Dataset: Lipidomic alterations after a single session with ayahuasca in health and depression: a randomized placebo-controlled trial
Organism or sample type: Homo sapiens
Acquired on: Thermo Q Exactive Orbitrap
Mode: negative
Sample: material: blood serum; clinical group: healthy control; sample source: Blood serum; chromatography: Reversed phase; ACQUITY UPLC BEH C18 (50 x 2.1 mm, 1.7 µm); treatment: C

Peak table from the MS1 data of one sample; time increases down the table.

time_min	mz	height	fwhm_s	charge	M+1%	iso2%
13.19	286.0031	2.9e5	49	-	-	-
13.19	593.2767	2.6e5	20	-	-	-
13.19	257.0519	2.1e5	19	-	-	-
13.19	361.0422	1.9e5	9	-	-	-
13.19	229.0715	1.8e5	15	-	-	-
13.19	443.9397	1.8e5	6	-	-	-
13.19	399.2025	1.7e5	13	-	-	-
13.20	444.9846	4.0e5	13	-	-	-
13.20	520.2810	3.5e5	25	-	-	-
13.20	225.9945	3.3e5	27	-	-	-
13.20	364.9787	3.0e5	10	-	-	-
13.20	250.9171	2.7e5	17	-	-	-
13.20	547.3116	2.4e5	15	-	-	-
13.20	351.1214	2.2e5	5	-	-	-
13.20	517.3019	1.5e5	6	-	-	-
13.20	375.1785	1.5e5	3	-	-	-
13.22	332.9203	4.6e5	27	-	-	-
13.22	419.2283	2.5e5	11	-	-	-
13.22	420.9406	2.3e5	9	-	-	-
13.22	317.1243	2.1e5	3	-	-	-
13.22	311.2227	1.9e5	8	-	-	-
13.22	297.0080	1.8e5	13	-	-	-
13.23	141.0224	4.9e5	30	-	-	-
13.23	334.9173	3.4e5	15	-	-	-
13.23	383.0143	3.3e5	18	-	-	-
13.23	225.0379	2.8e5	8	-	-	-
13.23	247.1185	2.7e5	6	-	-	-
13.23	233.1031	1.8e5	7	-	-	-
13.24	359.9392	4.0e5	25	-	-	-
13.24	338.9370	3.8e5	11	-	-	-
13.24	224.0232	3.6e5	19	-	-	-
13.24	541.3228	3.5e5	27	-	-	-
13.24	602.9735	3.4e5	13	-	-	-
13.24	194.9887	3.1e5	11	-	-	-
13.24	543.2837	3.0e5	13	-	-	-
13.24	242.0281	2.1e5	8	-	-	-
13.24	367.1527	1.8e5	6	-	-	-
13.24	487.2900	1.5e5	10	-	-	-
13.25	258.9841	4.1e5	29	-	-	-
13.25	198.9755	3.9e5	20	-	-	-
13.25	287.0446	3.9e5	44	-	-	-
13.25	301.0777	3.4e5	30	-	-	-
13.25	551.0322	3.3e5	12	-	-	-
13.25	406.2884	2.8e5	11	-	-	-
13.25	260.9815	2.0e5	16	-	-	-
13.25	244.0437	1.9e5	6	-	-	-
13.25	251.0537	1.8e5	5	-	-	-
13.26	742.5391	4.9e5	11	1	43	-
13.26	309.0319	4.4e5	30	-	-	-
13.26	390.0006	4.4e5	17	-	-	-
13.26	300.0808	4.2e5	29	-	-	-
13.26	709.0209	3.1e5	6	-	-	-
13.26	203.0093	3.1e5	18	-	-	-
13.26	365.9560	3.0e5	13	-	-	-
13.26	211.0977	2.4e5	3	-	-	-
13.26	775.6127	2.3e5	6	-	-	-
13.26	496.9269	2.2e5	5	-	-	-
13.26	519.2407	2.0e5	3	-	-	-
13.27	169.0506	3.9e5	11	-	-	-
13.27	615.3238	3.5e5	24	-	-	-
13.27	117.0557	2.9e5	21	-	-	-
13.27	385.0431	2.6e5	7	-	-	-
13.27	402.9973	2.6e5	16	-	-	-
13.27	340.9341	2.2e5	8	-	-	-
13.27	937.8965	2.1e5	13	-	-	-
13.27	465.4311	1.6e5	7	-	-	-
13.29	239.0537	4.3e5	11	-	-	-
13.29	205.9619	3.2e5	13	-	-	-
13.29	250.9815	3.1e5	13	-	-	-
13.29	303.0398	2.9e5	14	-	-	-
13.29	127.9965	2.8e5	23	-	-	-
13.29	547.9900	2.7e5	15	-	-	-
13.29	315.0399	2.5e5	6	-	-	-
13.29	473.2764	2.4e5	8	-	-	-
13.29	329.1968	1.5e5	7	-	-	-
13.30	416.9202	2.9e5	14	-	-	-
13.30	396.9307	2.6e5	10	-	-	-
13.30	231.1237	2.6e5	17	-	-	-
13.30	656.9677	2.5e5	8	-	-	-
13.30	314.9276	2.5e5	11	-	-	-
13.30	197.0819	2.4e5	4	-	-	-
13.30	328.8847	2.4e5	9	-	-	-
13.30	440.9495	2.4e5	8	-	-	-
13.30	386.9828	2.2e5	7	-	-	-
13.30	343.2125	1.7e5	7	-	-	-
13.31	516.9349	4.1e5	10	-	-	-
13.31	129.9758	3.0e5	16	-	-	-
13.31	613.0022	2.6e5	13	-	-	-
13.31	387.1659	2.5e5	7	-	-	-
13.31	506.9554	2.5e5	6	-	-	-
13.31	674.9248	2.4e5	4	-	-	-
13.31	196.9514	2.3e5	22	-	-	-
13.31	149.0094	2.3e5	10	-	-	-
13.31	523.3310	1.8e5	7	-	-	-
13.32	209.0043	4.2e5	16	-	-	-
13.32	483.0015	3.4e5	17	-	-	-
13.32	358.9461	3.2e5	12	-	-	-
13.32	342.9489	3.1e5	13	-	-	-
13.32	376.9538	2.9e5	16	-	-	-
13.32	155.1078	2.5e5	9	-	-	-
13.32	522.9683	2.4e5	13	-	-	-
13.32	159.1026	2.2e5	5	-	-	-
13.32	217.0233	2.0e5	9	-	-	-
13.33	546.0187	3.2e5	18	-	-	-
13.33	389.0764	2.9e5	21	-	-	-
13.33	122.0612	2.6e5	12	-	-	-
13.33	359.2078	1.9e5	6	-	-	-
13.35	208.9347	3.4e5	13	-	-	-
13.35	819.5949	2.9e5	12	-	-	-
13.35	369.9676	2.7e5	7	-	-	-
13.35	750.9084	2.6e5	10	-	-	-
13.35	489.2478	2.1e5	6	-	-	-
13.35	279.2327	2.0e5	9	-	-	-
13.35	429.2493	2.0e5	8	-	-	-
13.35	141.0617	1.8e5	26	-	-	-
13.36	650.9504	4.2e5	12	-	-	-
13.36	385.0021	3.4e5	17	-	-	-
13.36	412.8958	2.7e5	9	-	-	-
13.36	550.9206	2.6e5	10	-	-	-
13.36	500.9386	2.3e5	4	-	-	-
13.37	596.9565	4.9e5	19	-	-	-
13.37	361.9894	3.4e5	14	-	-	-
13.37	437.0268	2.4e5	6	-	-	-
13.37	445.2437	1.8e5	6	-	-	-
13.38	188.9718	4.0e5	7	-	-	-
13.38	580.9697	4.0e5	12	-	-	-
13.38	510.9666	3.7e5	9	-	-	-
13.38	433.0189	3.6e5	7	-	-	-
13.38	424.9519	3.4e5	16	-	-	-
13.38	206.9803	2.6e5	10	-	-	-
13.38	270.9751	2.0e5	10	-	-	-
13.38	375.2935	1.8e5	4	-	-	-
13.39	754.9364	4.9e5	14	-	-	-
13.39	818.5910	4.2e5	29	-	-	-
13.39	519.0314	3.8e5	20	-	-	-
13.39	492.9608	3.8e5	10	-	-	-
13.39	213.0768	3.5e5	67	-	-	-
13.39	590.9388	3.4e5	13	-	-	-
13.39	183.0330	3.1e5	17	-	-	-
13.39	740.9209	2.6e5	7	-	-	-
13.39	255.9487	2.5e5	8	-	-	-
13.39	260.9460	2.4e5	10	-	-	-
13.39	198.1134	2.4e5	27	-	-	-
13.39	330.8923	1.9e5	9	-	-	-
13.41	462.9689	4.2e5	9	-	-	-
13.41	688.9886	3.9e5	12	-	-	-
13.41	560.9870	3.2e5	5	-	-	-
13.41	367.9965	2.7e5	11	-	-	-
13.41	353.1375	2.4e5	8	-	-	-
13.41	352.9780	2.2e5	10	-	-	-
13.41	560.9362	2.2e5	4	-	-	-
13.41	678.9569	2.0e5	14	-	-	-
13.41	452.9401	1.8e5	6	-	-	-
13.41	330.9469	1.8e5	5	-	-	-
13.42	558.9877	4.4e5	10	-	-	-
13.42	541.9728	4.2e5	17	-	-	-
13.42	498.9662	3.7e5	12	-	-	-
13.42	351.0160	3.3e5	12	-	-	-
13.42	509.0050	3.1e5	13	-	-	-
13.42	256.9461	2.7e5	9	-	-	-
13.42	428.9644	2.1e5	5	-	-	-
13.42	216.9802	2.0e5	10	-	-	-
13.42	172.1425	1.5e5	6	-	-	-
13.43	554.9717	4.5e5	10	-	-	-
13.43	510.9177	3.7e5	14	-	-	-
13.43	188.0050	2.7e5	11	-	-	-
13.43	412.9372	1.6e5	7	-	-	-
13.44	336.9664	4.0e5	14	-	-	-
13.44	610.9947	4.0e5	12	-	-	-
13.44	516.9513	2.5e5	9	-	-	-
13.44	598.9549	2.4e5	6	-	-	-
13.44	257.0519	2.1e5	5	-	-	-
13.44	247.0138	2.1e5	4	-	-	-
13.44	340.9872	1.8e5	5	-	-	-
13.44	399.2390	1.6e5	14	-	-	-
13.45	502.9882	4.7e5	9	-	-	-
13.45	428.9149	4.5e5	13	-	-	-
13.45	518.9656	4.3e5	15	-	-	-
13.45	814.9439	3.9e5	8	-	-	-
13.45	618.9771	3.9e5	14	-	-	-
13.45	301.0022	3.5e5	6	-	-	-
13.45	416.9741	3.5e5	24	-	-	-
13.45	764.9744	2.8e5	8	-	-	-
13.45	220.0106	2.8e5	13	-	-	-
13.45	832.9121	2.6e5	6	-	-	-
13.45	666.9950	2.5e5	7	-	-	-
13.45	658.9521	2.3e5	9	-	-	-
13.45	301.1293	1.8e5	7	-	-	-
13.45	217.0756	1.6e5	4	-	-	-
13.45	369.1917	1.4e5	7	-	-	-
13.47	738.9588	4.6e5	10	-	-	-
13.47	434.9479	4.5e5	17	-	-	-
13.47	732.9428	4.5e5	9	-	-	-
13.47	472.9692	4.4e5	17	-	-	-
13.47	622.0044	4.3e5	19	-	-	-
13.47	584.9914	3.4e5	10	-	-	-
13.47	489.2702	2.8e5	13	-	-	-
13.47	583.0291	2.7e5	12	-	-	-
13.47	535.9561	2.6e5	4	-	-	-
13.47	652.9294	2.6e5	7	-	-	-
13.47	819.5945	2.1e5	16	-	-	-
13.48	502.0282	3.5e5	8	-	-	-
13.48	542.9917	3.4e5	19	-	-	-
13.48	830.9223	3.0e5	9	-	-	-
13.48	425.0402	2.9e5	9	-	-	-
13.48	636.9752	2.6e5	17	-	-	-
13.48	657.9576	2.5e5	5	-	-	-
13.48	352.9180	2.3e5	13	-	-	-
13.48	367.0287	2.3e5	14	-	-	-
13.48	763.0132	2.3e5	9	-	-	-
13.48	451.2109	1.9e5	7	-	-	-
13.48	173.0036	1.4e5	8	-	-	-
13.49	204.0263	4.3e5	22	-	-	-
13.49	221.9993	3.7e5	20	-	-	-
13.49	313.1655	2.8e5	15	-	-	-
13.49	276.9314	2.6e5	6	-	-	-
13.49	630.9589	2.2e5	15	-	-	-
13.49	433.2078	1.9e5	15	-	-	-
13.49	508.9373	1.9e5	9	-	-	-
13.49	283.1549	1.9e5	5	-	-	-
13.49	487.2544	1.8e5	6	-	-	-
13.49	389.2905	1.7e5	5	-	-	-
13.50	333.1556	2.9e5	12	-	-	-
13.50	541.0022	2.9e5	11	-	-	-
13.50	520.9963	2.8e5	5	-	-	-
13.50	371.2075	2.5e5	14	-	-	-
13.50	552.2663	2.5e5	10	-	-	-
13.50	496.2400	2.5e5	10	-	-	-
13.50	421.0510	2.2e5	8	-	-	-
13.50	409.1632	2.0e5	15	-	-	-
13.50	158.9390	1.5e5	7	-	-	-
13.51	536.9744	3.7e5	13	-	-	-
13.51	433.2443	2.4e5	13	-	-	-
13.51	531.3173	2.4e5	8	-	-	-
13.51	365.1370	2.4e5	15	-	-	-
13.51	429.2129	2.2e5	13	-	-	-
13.51	379.9885	2.0e5	16	-	-	-
13.51	403.2336	2.0e5	8	-	-	-
13.51	436.1826	1.7e5	7	-	-	-
13.51	712.9613	1.6e5	12	-	-	-
13.53	675.9949	3.8e5	11	-	-	-
13.53	219.9990	3.4e5	16	-	-	-
13.53	157.0355	3.4e5	18	-	-	-
13.53	375.2023	3.2e5	19	-	-	-
13.53	257.1396	2.9e5	7	-	-	-
13.53	257.1030	2.3e5	16	-	-	-
13.53	467.2048	2.0e5	8	-	-	-
13.54	217.0200	3.7e5	11	-	-	-
13.54	363.0076	3.4e5	15	-	-	-
13.54	189.9795	3.3e5	22	-	-	-
13.54	236.9714	2.9e5	19	-	-	-
13.54	429.2493	2.2e5	15	-	-	-
13.54	508.3567	1.9e5	12	-	-	-
13.54	494.2240	1.7e5	13	-	-	-
13.54	347.1713	1.6e5	12	-	-	-
13.54	596.2925	1.4e5	6	-	-	-
13.54	385.2234	1.1e5	8	-	-	-
13.55	534.9857	2.4e5	16	-	-	-
13.55	217.0756	1.9e5	10	-	-	-
13.55	536.2712	1.9e5	15	-	-	-
13.55	333.1918	1.8e5	7	-	-	-
13.56	264.9461	4.5e5	17	-	-	-
13.56	357.1918	3.0e5	9	-	-	-
13.56	509.2525	2.4e5	8	-	-	-
13.56	773.9765	2.3e5	15	-	-	-
13.56	391.1974	2.0e5	14	-	-	-
13.56	343.1760	2.0e5	18	-	-	-
13.56	403.2702	1.9e5	6	-	-	-
13.56	461.2396	1.8e5	10	-	-	-
13.56	363.2026	1.8e5	7	-	-	-
13.56	359.2075	1.7e5	14	-	-	-
13.56	423.1790	1.7e5	10	-	-	-
13.56	543.2834	1.6e5	8	-	-	-
13.56	469.2205	1.6e5	7	-	-	-
13.56	503.2864	1.6e5	12	-	-	-
13.56	361.2232	1.5e5	10	-	-	-
13.56	345.2282	1.2e5	4	-	-	-
13.58	401.2179	2.7e5	9	-	-	-
13.58	113.0608	2.3e5	15	-	-	-
13.58	317.1966	2.2e5	16	-	-	-
13.58	471.2596	2.2e5	8	-	-	-
13.58	419.2287	2.0e5	15	-	-	-
13.58	327.1808	2.0e5	10	-	-	-
13.58	561.3275	2.0e5	7	-	-	-
13.58	401.1811	1.9e5	7	-	-	-
13.58	375.1662	1.9e5	8	-	-	-
13.58	447.2238	1.5e5	10	-	-	-
13.58	361.1868	1.5e5	8	-	-	-
13.59	457.2809	2.4e5	10	-	-	-
13.59	501.3069	2.0e5	4	-	-	-
13.59	417.2494	1.7e5	11	-	-	-
13.59	481.2206	1.1e5	4	-	-	-
13.60	427.2334	3.7e5	6	-	-	-
13.60	683.5945	3.6e5	6	-	-	-
13.60	687.5721	3.5e5	5	-	-	-
13.60	473.2752	2.8e5	11	-	-	-
13.60	202.9969	2.7e5	4	-	-	-
13.60	206.9805	2.0e5	13	-	-	-
13.60	213.1135	1.4e5	14	-	-	-
13.60	437.1949	1.4e5	5	-	-	-
13.60	438.1984	1.3e5	6	-	-	-
13.60	129.9758	1.2e5	8	-	-	-
13.60	204.9933	1.1e5	8	-	-	-
13.60	213.0157	1.1e5	13	-	-	-
13.61	449.0975	1.9e5	13	-	-	-
13.61	125.8995	1.8e5	9	-	-	-
13.61	257.0517	1.8e5	13	-	-	-
13.61	529.3008	1.5e5	7	-	-	-
13.61	361.9801	1.5e5	4	-	-	-
13.62	141.0110	3.6e5	10	-	-	-
13.64	475.2549	2.3e5	12	-	-	-
13.64	515.3220	2.1e5	9	-	-	-
13.64	389.0763	1.9e5	13	-	-	-
13.64	493.3393	1.8e5	4	-	-	-
13.64	367.0286	1.7e5	4	-	-	-
13.65	405.2128	1.8e5	9	-	-	-
13.65	301.1656	1.3e5	10	-	-	-
13.65	487.2551	1.2e5	4	-	-	-
13.66	451.2101	1.6e5	5	-	-	-
13.66	373.2232	8.3e4	3	-	-	-
13.67	202.9969	2.2e5	12	-	-	-
13.67	131.0712	2.1e5	7	-	-	-
13.67	353.1370	1.4e5	10	-	-	-
13.67	415.1972	1.4e5	7	-	-	-
13.67	448.9967	1.3e5	8	-	-	-
13.69	136.8629	3.7e5	11	-	-	-
13.69	141.0227	3.4e5	12	-	-	-
13.69	125.8998	2.7e5	8	-	-	-
13.69	216.9856	2.0e5	5	-	-	-
13.69	459.2238	1.8e5	8	-	-	-
13.69	413.2181	1.7e5	10	-	-	-
13.69	141.0243	1.4e5	7	-	-	-
13.69	146.9690	1.3e5	7	-	-	-
13.69	289.1292	1.0e5	7	-	-	-
13.69	217.0249	9.9e4	10	-	-	-
13.70	158.9889	1.2e5	12	-	-	-
13.70	383.0138	1.2e5	4	-	-	-
13.70	216.9729	1.1e5	6	-	-	-
13.71	173.0817	2.3e5	8	-	-	-
13.71	224.0230	1.1e5	7	-	-	-
13.72	247.0135	2.5e5	9	-	-	-
13.72	171.0274	2.1e5	7	-	-	-
13.72	140.9727	1.7e5	11	-	-	-
13.72	141.0627	1.2e5	10	-	-	-
13.72	311.2955	7.6e4	16	-	-	-
13.73	174.0018	3.1e5	9	-	-	-
13.73	127.9965	1.6e5	16	-	-	-
13.73	146.9828	1.0e5	4	-	-	-
13.75	516.9223	1.4e5	4	-	-	-
13.75	298.2467	1.3e5	13	-	-	-
13.75	153.0920	1.1e5	5	-	-	-
13.76	352.9171	3.7e5	5	-	-	-
13.76	358.9343	3.5e5	6	-	-	-
13.76	282.9483	1.5e5	5	-	-	-
13.76	440.9372	1.2e5	3	-	-	-
13.76	127.0764	1.0e5	10	-	-	-
13.77	200.9451	4.7e5	7	-	-	-
13.77	178.9631	3.4e5	5	-	-	-
13.77	117.0194	2.9e5	8	-	-	-
13.77	434.9198	2.6e5	6	-	-	-
13.77	592.9091	1.3e5	3	-	-	-
13.78	178.9506	1.5e5	4	-	-	-
13.78	336.8591	9.9e4	4	-	-	-
13.78	371.1709	9.8e4	13	-	-	-
13.78	167.8774	7.5e4	12	-	-	-
13.80	197.9631	3.9e5	4	-	-	-
13.80	230.0280	1.8e5	7	-	-	-
13.80	201.9969	1.1e5	4	-	-	-
13.80	269.1759	8.2e4	8	-	-	-
13.80	292.9052	7.6e4	5	-	-	-
13.80	216.0128	7.5e4	6	-	-	-
13.81	141.0250	1.0e5	6	-	-	-
13.81	819.5927	8.2e4	10	-	-	-
13.82	225.1495	7.6e4	8	-	-	-
13.82	197.1183	7.6e4	10	-	-	-
13.88	417.3222	7.6e4	10	-	-	-
13.88	412.8951	7.5e4	7	-	-	-
13.90	414.8865	7.7e4	7	-	-	-
